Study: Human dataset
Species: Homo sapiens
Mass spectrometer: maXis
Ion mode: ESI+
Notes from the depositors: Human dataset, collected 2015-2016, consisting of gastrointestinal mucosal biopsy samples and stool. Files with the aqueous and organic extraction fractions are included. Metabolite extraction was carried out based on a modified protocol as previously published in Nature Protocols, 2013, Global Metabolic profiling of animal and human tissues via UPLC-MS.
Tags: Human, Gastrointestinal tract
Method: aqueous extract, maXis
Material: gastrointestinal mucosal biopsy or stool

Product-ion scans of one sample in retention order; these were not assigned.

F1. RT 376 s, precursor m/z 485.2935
{102.069 | 33; 133.087 | 100; 139.049 | 49; 146.092 | 37; 152.059 | 29; 161.069 | 25; 174.072 | 27; 177.110 | 52; 189.045 | 25; 196.081 | 34; 218.099 | 41; 221.142 | 31; 233.067 | 33; 277.095 | 25}

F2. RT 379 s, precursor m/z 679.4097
{102.067 | 35; 124.080 | 35; 133.084 | 100; 144.076 | 45; 146.093 | 38; 155.097 | 23; 166.087 | 22; 177.111 | 68; 188.100 | 23; 189.041 | 16; 210.113 | 14; 221.137 | 22; 233.070 | 20; 277.093 | 19}

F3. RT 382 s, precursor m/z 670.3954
{102.067 | 41; 124.080 | 40; 133.086 | 100; 144.076 | 46; 146.093 | 34; 166.089 | 28; 168.105 | 18; 175.090 | 15; 177.111 | 59; 188.100 | 19; 210.115 | 19; 221.136 | 15; 232.129 | 16; 254.143 | 12}

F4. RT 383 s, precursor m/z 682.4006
{102.067 | 39; 124.080 | 44; 133.085 | 100; 144.076 | 46; 146.092 | 29; 155.097 | 18; 166.088 | 41; 177.112 | 89; 188.103 | 27; 210.115 | 19; 221.135 | 28; 232.126 | 15; 254.137 | 16; 679.552 | 14}

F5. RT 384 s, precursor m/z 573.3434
{102.067 | 48; 124.080 | 47; 133.085 | 100; 144.076 | 34; 146.093 | 48; 166.088 | 31; 168.106 | 16; 177.111 | 81; 189.042 | 18; 196.085 | 18; 221.139 | 32; 233.067 | 18; 262.124 | 15; 393.207 | 22}

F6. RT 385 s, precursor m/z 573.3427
{102.068 | 52; 124.081 | 35; 133.086 | 100; 144.077 | 32; 146.093 | 48; 152.058 | 14; 166.087 | 36; 177.112 | 62; 188.101 | 24; 210.112 | 21; 221.136 | 16; 233.070 | 17; 277.094 | 20; 569.313 | 14}

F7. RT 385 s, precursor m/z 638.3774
{102.067 | 52; 124.079 | 35; 131.067 | 20; 133.086 | 100; 144.076 | 49; 146.093 | 43; 155.097 | 17; 166.088 | 42; 168.106 | 19; 174.070 | 18; 177.112 | 94; 188.103 | 33; 221.137 | 25; 233.069 | 25}

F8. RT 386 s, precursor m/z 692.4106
{102.068 | 44; 124.080 | 34; 133.086 | 100; 144.076 | 48; 146.091 | 20; 166.088 | 28; 168.106 | 11; 177.111 | 59; 188.102 | 24; 199.090 | 10; 221.137 | 19; 232.126 | 13; 277.095 | 12; 657.369 | 10}

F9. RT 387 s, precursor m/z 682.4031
{102.067 | 33; 124.080 | 41; 133.085 | 100; 137.059 | 15; 144.075 | 28; 146.094 | 34; 155.099 | 16; 166.087 | 55; 177.112 | 78; 188.101 | 19; 210.114 | 21; 221.135 | 25; 232.126 | 16; 657.369 | 13}

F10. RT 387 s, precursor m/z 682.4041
{102.068 | 35; 124.080 | 39; 133.085 | 100; 137.061 | 20; 144.076 | 65; 146.092 | 25; 166.089 | 32; 168.106 | 19; 177.110 | 79; 188.102 | 26; 210.113 | 16; 232.125 | 19; 233.067 | 18; 669.374 | 20}

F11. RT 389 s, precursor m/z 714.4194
{102.069 | 31; 124.081 | 24; 133.085 | 100; 144.075 | 23; 146.090 | 21; 166.087 | 33; 174.070 | 20; 177.111 | 49; 188.102 | 52; 189.045 | 17; 190.120 | 18; 210.112 | 40; 232.124 | 26; 701.390 | 17}

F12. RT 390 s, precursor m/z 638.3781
{102.067 | 36; 124.079 | 58; 133.086 | 100; 144.076 | 65; 146.095 | 28; 155.099 | 27; 166.087 | 36; 168.105 | 17; 177.111 | 69; 188.101 | 36; 190.117 | 17; 221.138 | 19; 233.070 | 20; 569.300 | 20}

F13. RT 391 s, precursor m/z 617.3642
{102.067 | 47; 124.080 | 46; 131.057 | 21; 133.086 | 100; 144.075 | 56; 146.093 | 44; 166.087 | 22; 174.072 | 23; 177.111 | 69; 188.100 | 33; 221.134 | 26; 233.065 | 34; 277.095 | 26; 613.328 | 18}

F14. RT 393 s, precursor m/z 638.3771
{102.067 | 74; 124.079 | 44; 133.086 | 100; 144.074 | 39; 146.091 | 33; 155.097 | 20; 166.089 | 20; 168.107 | 27; 177.112 | 59; 210.112 | 30; 232.126 | 20; 233.062 | 20; 243.120 | 20; 277.093 | 25}

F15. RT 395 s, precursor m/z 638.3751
{102.068 | 61; 111.071 | 35; 124.082 | 29; 133.085 | 94; 134.088 | 29; 146.092 | 39; 166.089 | 54; 177.111 | 100; 188.101 | 59; 190.120 | 34; 221.138 | 56; 233.069 | 30; 277.092 | 28; 635.502 | 29}

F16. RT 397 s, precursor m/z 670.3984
{102.067 | 98; 124.079 | 38; 131.070 | 30; 133.086 | 34; 144.075 | 71; 146.093 | 30; 152.056 | 29; 166.089 | 59; 177.112 | 100; 190.119 | 31; 232.126 | 29; 277.092 | 35; 622.030 | 34; 645.689 | 29}

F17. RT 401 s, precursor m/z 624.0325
{331.952 | 2; 393.970 | 3; 415.969 | 2; 455.989 | 3; 475.993 | 2; 477.989 | 6; 540.006 | 14; 541.009 | 2; 558.017 | 6; 622.029 | 100; 624.031 | 3}

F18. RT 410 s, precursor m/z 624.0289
{393.971 | 4; 413.976 | 3; 415.973 | 3; 455.986 | 3; 475.992 | 3; 477.989 | 7; 540.004 | 16; 541.007 | 3; 558.015 | 4; 622.028 | 100; 624.029 | 3}

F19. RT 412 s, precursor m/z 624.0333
{393.971 | 5; 413.975 | 3; 415.973 | 3; 455.987 | 4; 475.993 | 3; 477.991 | 6; 540.006 | 16; 541.007 | 2; 558.015 | 7; 622.029 | 100; 624.031 | 3}

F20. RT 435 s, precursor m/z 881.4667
{102.059 | 40; 120.080 | 100; 129.102 | 74; 136.077 | 33; 157.093 | 48; 205.097 | 40; 216.098 | 61; 517.340 | 33; 524.831 | 33; 698.726 | 33; 716.445 | 39; 716.942 | 59; 823.517 | 63; 824.013 | 42}

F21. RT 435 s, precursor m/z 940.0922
{120.080 | 100; 129.101 | 59; 187.141 | 28; 215.050 | 26; 216.097 | 48; 242.145 | 27; 259.102 | 36; 364.150 | 29; 365.173 | 27; 420.701 | 28; 716.445 | 32; 716.936 | 37; 717.447 | 30; 773.483 | 35}

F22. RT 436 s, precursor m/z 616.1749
{110.073 | 12; 173.108 | 14; 191.075 | 12; 300.959 | 13; 351.245 | 13; 373.388 | 12; 435.385 | 18; 443.302 | 13; 449.517 | 13; 512.951 | 14; 557.166 | 55; 612.281 | 12; 614.186 | 30; 616.175 | 100}

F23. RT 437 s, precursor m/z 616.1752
{133.086 | 7; 146.098 | 9; 191.772 | 7; 216.930 | 6; 420.939 | 8; 449.458 | 6; 451.917 | 7; 479.993 | 7; 500.047 | 6; 557.162 | 54; 558.169 | 17; 558.531 | 6; 614.173 | 8; 616.174 | 100}

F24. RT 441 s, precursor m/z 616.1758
{190.113 | 3; 331.214 | 3; 360.072 | 3; 396.189 | 3; 474.329 | 4; 476.772 | 4; 485.192 | 3; 495.969 | 3; 498.157 | 7; 557.159 | 43; 558.165 | 16; 609.000 | 3; 614.632 | 3; 616.176 | 100}

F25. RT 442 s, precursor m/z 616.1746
{185.900 | 4; 324.838 | 3; 367.909 | 3; 400.451 | 4; 427.432 | 4; 472.268 | 3; 477.988 | 5; 487.008 | 3; 498.146 | 11; 504.373 | 4; 557.162 | 63; 558.163 | 14; 614.177 | 8; 616.175 | 100}

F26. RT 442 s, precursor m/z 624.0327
{393.971 | 3; 415.971 | 2; 475.992 | 5; 477.987 | 6; 540.006 | 14; 541.003 | 2; 558.013 | 4; 622.029 | 100; 624.033 | 3}

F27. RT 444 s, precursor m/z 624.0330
{393.972 | 3; 455.989 | 3; 475.993 | 4; 477.989 | 5; 540.006 | 16; 541.007 | 2; 558.018 | 4; 622.029 | 100; 624.034 | 3}

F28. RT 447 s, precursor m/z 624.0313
{331.952 | 3; 393.969 | 3; 413.977 | 3; 415.972 | 2; 455.986 | 4; 475.989 | 4; 477.988 | 5; 540.006 | 15; 558.017 | 5; 622.029 | 100; 624.031 | 3}

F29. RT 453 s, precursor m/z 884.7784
{120.082 | 100; 129.103 | 69; 159.089 | 35; 172.074 | 28; 183.112 | 33; 207.127 | 31; 227.171 | 28; 235.104 | 28; 259.110 | 30; 316.106 | 48; 356.143 | 31; 580.291 | 33; 680.324 | 29; 693.429 | 28}

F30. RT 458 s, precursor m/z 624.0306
{393.968 | 5; 413.975 | 3; 415.973 | 3; 455.987 | 4; 475.992 | 3; 477.988 | 6; 540.005 | 15; 541.013 | 2; 558.016 | 6; 622.029 | 100; 624.031 | 3}

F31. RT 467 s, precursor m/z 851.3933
{120.079 | 9; 129.102 | 11; 136.072 | 6; 145.090 | 5; 173.051 | 7; 173.126 | 5; 243.082 | 5; 254.115 | 5; 437.193 | 100; 438.196 | 34; 439.197 | 5; 504.239 | 5; 594.355 | 5; 622.007 | 5}

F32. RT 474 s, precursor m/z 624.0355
{393.968 | 3; 415.972 | 2; 475.992 | 3; 477.988 | 4; 540.004 | 10; 558.014 | 5; 622.029 | 100; 624.034 | 3}

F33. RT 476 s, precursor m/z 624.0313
{331.951 | 2; 393.970 | 3; 413.976 | 4; 415.970 | 3; 455.987 | 3; 475.992 | 4; 477.988 | 6; 540.005 | 16; 541.009 | 2; 558.018 | 5; 622.029 | 100; 624.032 | 4}

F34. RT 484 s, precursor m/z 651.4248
{206.057 | 12; 264.913 | 11; 319.319 | 14; 342.906 | 11; 346.372 | 15; 387.224 | 13; 398.903 | 12; 454.820 | 12; 512.982 | 16; 524.008 | 13; 546.974 | 11; 549.388 | 13; 597.080 | 11; 651.432 | 100}

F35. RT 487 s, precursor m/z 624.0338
{331.953 | 2; 393.970 | 4; 415.973 | 3; 455.984 | 3; 475.996 | 4; 477.989 | 7; 540.004 | 14; 558.017 | 6; 622.029 | 100; 624.032 | 2}

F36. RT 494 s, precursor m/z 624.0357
{393.970 | 3; 415.974 | 2; 455.987 | 2; 475.992 | 5; 477.990 | 5; 540.006 | 12; 541.007 | 3; 558.015 | 5; 622.030 | 100; 624.036 | 3}

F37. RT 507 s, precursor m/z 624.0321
{331.953 | 3; 393.970 | 2; 413.977 | 2; 415.973 | 2; 455.987 | 3; 475.991 | 4; 477.989 | 5; 540.005 | 15; 541.007 | 2; 558.018 | 6; 622.030 | 100; 624.033 | 3}

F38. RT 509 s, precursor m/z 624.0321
{331.951 | 2; 393.972 | 3; 413.978 | 3; 415.971 | 3; 455.982 | 3; 475.994 | 4; 477.989 | 6; 540.008 | 10; 558.016 | 5; 622.029 | 100; 624.031 | 4}

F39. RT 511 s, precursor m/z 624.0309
{351.959 | 2; 393.972 | 3; 413.977 | 2; 415.966 | 3; 455.985 | 4; 475.990 | 3; 477.989 | 5; 540.004 | 12; 558.011 | 5; 622.029 | 100; 624.034 | 4}

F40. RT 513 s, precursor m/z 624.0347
{331.953 | 2; 393.974 | 4; 413.974 | 2; 455.988 | 2; 475.995 | 3; 477.991 | 5; 540.006 | 13; 558.015 | 4; 621.417 | 2; 622.030 | 100; 624.035 | 3}

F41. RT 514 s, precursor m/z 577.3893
{200.019 | 13; 220.944 | 11; 241.107 | 12; 269.016 | 13; 363.043 | 13; 403.931 | 11; 407.949 | 13; 408.846 | 11; 414.808 | 11; 431.940 | 11; 434.077 | 14; 481.979 | 15; 489.686 | 13; 577.391 | 100}

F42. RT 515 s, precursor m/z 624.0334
{331.953 | 2; 351.961 | 2; 393.972 | 4; 413.977 | 2; 415.972 | 3; 455.990 | 4; 475.994 | 3; 477.989 | 7; 540.007 | 14; 558.018 | 5; 622.030 | 100; 624.036 | 3}

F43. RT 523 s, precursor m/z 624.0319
{393.968 | 3; 413.975 | 2; 415.972 | 2; 455.987 | 2; 477.988 | 3; 540.005 | 13; 558.015 | 4; 622.030 | 100; 624.032 | 3}

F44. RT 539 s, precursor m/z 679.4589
{137.063 | 10; 244.982 | 11; 390.001 | 11; 392.368 | 10; 405.417 | 11; 437.231 | 11; 443.839 | 10; 450.484 | 12; 476.824 | 10; 478.020 | 11; 584.508 | 11; 614.859 | 10; 622.029 | 17; 679.459 | 100}

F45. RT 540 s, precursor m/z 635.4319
{137.091 | 10; 156.078 | 10; 166.092 | 10; 194.877 | 10; 223.082 | 12; 277.941 | 10; 345.113 | 12; 420.367 | 12; 459.394 | 10; 482.871 | 11; 498.375 | 11; 564.648 | 10; 566.134 | 11; 635.432 | 100}

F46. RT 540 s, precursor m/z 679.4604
{93.070 | 12; 104.109 | 21; 178.114 | 12; 184.989 | 13; 343.282 | 12; 366.445 | 12; 456.264 | 13; 460.056 | 12; 518.052 | 12; 560.956 | 12; 590.857 | 12; 593.253 | 13; 622.028 | 31; 679.463 | 100}

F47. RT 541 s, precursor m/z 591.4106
{147.036 | 6; 171.155 | 5; 188.107 | 6; 240.102 | 5; 348.728 | 6; 404.256 | 6; 422.414 | 6; 445.136 | 5; 463.246 | 10; 478.229 | 5; 515.518 | 6; 516.418 | 6; 534.152 | 5; 591.408 | 100}

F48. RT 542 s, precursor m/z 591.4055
{162.917 | 9; 258.061 | 11; 293.074 | 9; 316.111 | 9; 352.951 | 10; 372.981 | 9; 383.883 | 9; 386.230 | 10; 429.034 | 10; 439.197 | 10; 463.961 | 10; 466.490 | 10; 507.166 | 11; 591.399 | 100}

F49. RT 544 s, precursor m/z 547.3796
{104.105 | 18; 107.091 | 10; 136.925 | 10; 152.066 | 10; 184.069 | 16; 295.884 | 10; 338.798 | 10; 434.043 | 10; 438.071 | 10; 441.198 | 15; 459.220 | 25; 483.925 | 13; 487.188 | 11; 547.378 | 100}

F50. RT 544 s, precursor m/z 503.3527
{104.109 | 13; 105.067 | 12; 158.956 | 10; 184.938 | 10; 228.979 | 11; 257.230 | 10; 280.896 | 10; 336.144 | 11; 342.939 | 12; 375.125 | 10; 400.889 | 12; 440.023 | 13; 459.251 | 17; 503.353 | 100}

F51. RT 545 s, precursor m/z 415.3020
{202.917 | 12; 210.904 | 13; 212.030 | 12; 213.848 | 12; 257.901 | 12; 277.179 | 11; 302.933 | 12; 313.210 | 16; 324.931 | 12; 351.024 | 13; 383.080 | 13; 385.038 | 16; 395.991 | 12; 415.302 | 100}

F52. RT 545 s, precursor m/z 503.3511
{240.110 | 15; 286.103 | 14; 307.911 | 14; 334.110 | 11; 359.415 | 12; 369.923 | 12; 379.086 | 14; 379.993 | 13; 428.951 | 11; 442.984 | 13; 459.244 | 12; 460.245 | 16; 470.539 | 13; 503.353 | 100}

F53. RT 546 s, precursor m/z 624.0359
{393.969 | 2; 413.980 | 3; 415.973 | 2; 455.992 | 2; 475.994 | 4; 477.986 | 4; 540.006 | 11; 558.017 | 3; 622.029 | 100; 624.028 | 2}

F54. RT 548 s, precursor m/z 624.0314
{393.971 | 4; 413.975 | 3; 455.988 | 2; 475.991 | 4; 477.990 | 4; 540.006 | 12; 558.016 | 6; 622.030 | 100; 624.032 | 2}

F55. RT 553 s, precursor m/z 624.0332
{393.967 | 2; 413.975 | 2; 415.969 | 3; 455.989 | 3; 475.992 | 3; 477.989 | 5; 540.006 | 12; 558.014 | 4; 622.029 | 100; 624.033 | 3}

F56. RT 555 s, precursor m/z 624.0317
{393.974 | 4; 413.973 | 2; 455.986 | 3; 475.994 | 3; 477.989 | 7; 540.005 | 12; 541.005 | 3; 558.016 | 4; 622.029 | 100; 624.032 | 3}

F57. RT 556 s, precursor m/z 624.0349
{331.953 | 4; 351.960 | 2; 393.968 | 3; 413.977 | 3; 415.974 | 3; 455.988 | 3; 475.990 | 3; 477.988 | 6; 540.005 | 13; 541.008 | 2; 558.013 | 5; 622.029 | 100; 624.034 | 4}

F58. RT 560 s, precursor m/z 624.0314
{393.967 | 3; 415.971 | 2; 455.985 | 4; 475.992 | 3; 477.988 | 6; 540.005 | 13; 558.015 | 5; 622.030 | 100; 624.034 | 2}

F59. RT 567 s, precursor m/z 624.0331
{331.952 | 2; 353.959 | 2; 393.970 | 2; 413.980 | 3; 455.986 | 3; 475.993 | 3; 477.988 | 5; 540.007 | 18; 541.007 | 3; 558.017 | 4; 622.029 | 100; 624.032 | 4}

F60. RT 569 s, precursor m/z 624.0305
{331.951 | 2; 351.958 | 2; 393.969 | 3; 413.974 | 2; 415.973 | 2; 455.983 | 2; 477.988 | 4; 540.006 | 15; 541.006 | 3; 558.016 | 5; 622.030 | 100; 624.035 | 3}

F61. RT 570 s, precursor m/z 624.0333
{393.971 | 3; 413.976 | 3; 455.985 | 4; 475.992 | 3; 477.990 | 4; 540.005 | 12; 558.018 | 5; 622.029 | 100; 624.037 | 3}

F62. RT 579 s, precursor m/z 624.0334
{269.938 | 2; 393.971 | 4; 413.977 | 2; 455.985 | 3; 475.994 | 3; 477.988 | 6; 540.005 | 13; 541.012 | 2; 558.014 | 4; 622.030 | 100; 624.032 | 3}

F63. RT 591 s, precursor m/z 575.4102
{130.858 | 11; 174.073 | 11; 281.938 | 11; 300.876 | 11; 315.327 | 13; 322.864 | 11; 349.415 | 11; 350.055 | 11; 405.056 | 11; 470.345 | 11; 482.538 | 13; 490.867 | 13; 491.379 | 15; 575.415 | 100}

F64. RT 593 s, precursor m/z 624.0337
{393.973 | 2; 413.971 | 3; 415.968 | 2; 475.991 | 3; 477.988 | 6; 540.004 | 12; 541.002 | 3; 558.014 | 3; 622.029 | 100}

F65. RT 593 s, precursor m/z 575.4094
{152.056 | 9; 167.076 | 8; 174.078 | 8; 265.846 | 9; 315.189 | 9; 349.181 | 8; 393.871 | 8; 405.818 | 9; 412.060 | 8; 428.127 | 8; 455.678 | 8; 458.537 | 9; 476.033 | 8; 575.409 | 100}

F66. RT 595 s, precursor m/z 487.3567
{150.946 | 14; 224.917 | 6; 269.957 | 7; 273.053 | 7; 274.858 | 6; 280.966 | 6; 302.864 | 7; 322.846 | 6; 352.940 | 6; 381.352 | 8; 383.945 | 7; 419.187 | 8; 445.257 | 7; 487.359 | 100}

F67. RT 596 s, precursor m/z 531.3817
{182.946 | 5; 183.056 | 5; 318.367 | 5; 368.054 | 6; 373.427 | 6; 382.815 | 6; 422.815 | 5; 424.995 | 5; 425.758 | 6; 426.112 | 6; 431.221 | 5; 463.511 | 5; 474.190 | 6; 531.384 | 100}

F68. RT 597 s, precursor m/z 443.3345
{136.920 | 24; 175.078 | 13; 268.882 | 10; 277.968 | 11; 291.957 | 10; 295.190 | 11; 324.052 | 12; 351.069 | 10; 352.906 | 10; 354.077 | 12; 358.883 | 10; 369.388 | 10; 397.196 | 11; 443.333 | 100}

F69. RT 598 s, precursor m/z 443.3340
{136.918 | 12; 137.961 | 8; 221.992 | 8; 227.023 | 8; 227.902 | 8; 231.973 | 8; 285.148 | 9; 290.946 | 8; 307.234 | 8; 388.914 | 8; 403.156 | 8; 427.185 | 8; 436.224 | 8; 443.332 | 100}

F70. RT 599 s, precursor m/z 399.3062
{115.966 | 25; 136.932 | 17; 179.869 | 15; 183.905 | 16; 195.992 | 13; 218.116 | 17; 269.939 | 16; 331.955 | 15; 338.996 | 14; 339.206 | 20; 353.968 | 14; 373.961 | 21; 396.942 | 14; 399.306 | 100}

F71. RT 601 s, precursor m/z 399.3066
{115.960 | 11; 126.958 | 12; 159.973 | 11; 168.967 | 12; 171.137 | 8; 177.973 | 12; 248.986 | 13; 253.069 | 9; 291.946 | 8; 309.982 | 9; 358.989 | 8; 393.966 | 10; 395.958 | 14; 399.306 | 100}

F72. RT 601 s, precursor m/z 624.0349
{393.970 | 3; 413.976 | 2; 415.972 | 2; 475.994 | 4; 477.988 | 4; 540.006 | 13; 558.018 | 5; 622.029 | 100}

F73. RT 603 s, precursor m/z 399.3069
{115.960 | 9; 116.973 | 11; 131.974 | 11; 161.962 | 10; 184.073 | 8; 219.010 | 7; 294.937 | 9; 300.021 | 8; 321.378 | 7; 326.125 | 8; 326.995 | 9; 355.862 | 9; 376.935 | 11; 399.306 | 100}

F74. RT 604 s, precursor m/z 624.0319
{331.952 | 2; 393.970 | 3; 413.975 | 3; 415.971 | 2; 455.990 | 3; 475.994 | 5; 477.990 | 6; 540.007 | 14; 541.008 | 2; 558.016 | 4; 622.029 | 100; 624.029 | 4}

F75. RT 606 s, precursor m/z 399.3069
{115.963 | 14; 121.958 | 6; 149.987 | 8; 152.140 | 7; 159.976 | 10; 211.926 | 6; 256.003 | 6; 258.896 | 6; 306.979 | 6; 311.009 | 7; 327.984 | 6; 331.947 | 7; 338.201 | 6; 399.307 | 100}

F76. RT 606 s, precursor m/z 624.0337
{393.969 | 2; 413.976 | 2; 415.970 | 3; 455.987 | 4; 475.995 | 3; 477.987 | 6; 540.007 | 15; 558.017 | 5; 622.030 | 100; 624.032 | 4}

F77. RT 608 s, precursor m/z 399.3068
{115.962 | 14; 117.960 | 13; 153.131 | 8; 176.984 | 8; 217.112 | 9; 231.928 | 9; 245.927 | 9; 298.922 | 13; 316.969 | 9; 321.205 | 10; 337.989 | 9; 360.922 | 8; 386.304 | 8; 399.306 | 100}

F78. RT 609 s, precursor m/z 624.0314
{393.970 | 3; 413.975 | 3; 455.984 | 4; 475.996 | 2; 477.990 | 5; 540.006 | 12; 541.007 | 3; 558.016 | 5; 622.030 | 100; 624.035 | 4}

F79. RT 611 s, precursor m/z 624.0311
{393.968 | 3; 413.978 | 3; 415.975 | 2; 455.984 | 3; 475.995 | 3; 477.986 | 6; 540.005 | 13; 541.005 | 3; 558.014 | 4; 622.029 | 100; 624.034 | 4}

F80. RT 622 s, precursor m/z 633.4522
{165.081 | 10; 220.979 | 11; 341.178 | 9; 341.224 | 12; 355.428 | 10; 384.106 | 9; 450.041 | 11; 467.570 | 11; 496.994 | 10; 509.212 | 10; 517.559 | 11; 575.184 | 10; 617.953 | 10; 633.453 | 100}

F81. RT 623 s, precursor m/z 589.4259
{144.078 | 5; 162.986 | 5; 181.990 | 5; 182.064 | 5; 204.031 | 5; 219.175 | 5; 247.932 | 5; 397.161 | 6; 399.126 | 5; 419.943 | 6; 424.048 | 5; 450.007 | 5; 549.029 | 5; 589.430 | 100}

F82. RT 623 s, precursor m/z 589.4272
{104.109 | 6; 107.085 | 5; 181.091 | 6; 249.948 | 6; 265.928 | 5; 279.913 | 5; 293.947 | 6; 310.943 | 5; 319.864 | 8; 354.805 | 6; 470.237 | 5; 496.187 | 5; 530.342 | 5; 589.427 | 100}

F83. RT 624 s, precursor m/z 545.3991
{179.040 | 8; 188.083 | 7; 227.960 | 7; 286.842 | 7; 306.073 | 10; 309.089 | 14; 319.985 | 7; 381.940 | 9; 385.206 | 8; 385.433 | 7; 397.054 | 8; 448.388 | 7; 455.691 | 7; 545.401 | 100}

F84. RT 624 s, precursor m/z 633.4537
{124.081 | 12; 180.026 | 11; 200.163 | 11; 292.063 | 11; 341.893 | 11; 361.880 | 10; 407.399 | 10; 418.774 | 11; 440.328 | 11; 457.920 | 11; 460.782 | 12; 482.871 | 10; 495.589 | 12; 633.454 | 100}

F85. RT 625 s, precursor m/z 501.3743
{169.042 | 9; 232.997 | 10; 254.833 | 8; 272.856 | 8; 281.938 | 8; 293.043 | 8; 295.898 | 8; 358.952 | 8; 371.042 | 8; 385.929 | 9; 407.078 | 9; 418.835 | 10; 470.876 | 9; 501.371 | 100}

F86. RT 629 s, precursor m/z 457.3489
{112.990 | 6; 136.933 | 8; 158.094 | 6; 182.994 | 6; 197.047 | 6; 212.999 | 6; 239.102 | 6; 241.970 | 6; 266.993 | 6; 283.913 | 6; 310.995 | 7; 323.068 | 6; 438.492 | 6; 457.350 | 100}

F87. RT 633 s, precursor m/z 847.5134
{179.111 | 9; 181.016 | 10; 213.162 | 9; 223.031 | 10; 247.243 | 10; 261.091 | 9; 295.689 | 10; 403.180 | 9; 558.376 | 9; 606.807 | 9; 661.607 | 15; 662.606 | 11; 667.352 | 9; 847.520 | 100}

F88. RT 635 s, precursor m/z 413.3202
{98.977 | 9; 104.109 | 6; 192.948 | 6; 193.988 | 6; 255.115 | 6; 285.044 | 5; 289.934 | 6; 303.124 | 6; 315.872 | 6; 319.189 | 7; 320.116 | 6; 376.318 | 37; 377.319 | 13; 413.321 | 100}

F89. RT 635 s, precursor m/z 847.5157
{103.054 | 12; 118.995 | 12; 184.070 | 17; 264.285 | 14; 326.170 | 12; 516.495 | 11; 552.017 | 12; 581.888 | 12; 597.533 | 12; 622.770 | 12; 641.318 | 11; 661.602 | 12; 685.369 | 12; 847.518 | 100}

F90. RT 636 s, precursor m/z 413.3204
{115.956 | 6; 159.898 | 6; 186.052 | 6; 211.970 | 6; 256.892 | 7; 260.114 | 6; 268.896 | 7; 289.917 | 6; 313.216 | 8; 338.857 | 6; 344.112 | 7; 376.313 | 35; 377.315 | 13; 413.321 | 100}

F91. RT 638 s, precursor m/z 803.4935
{124.077 | 8; 125.953 | 7; 150.187 | 7; 156.965 | 7; 184.070 | 11; 392.340 | 7; 454.939 | 7; 469.172 | 8; 526.983 | 7; 555.854 | 9; 603.336 | 8; 626.456 | 7; 629.249 | 7; 803.489 | 100}
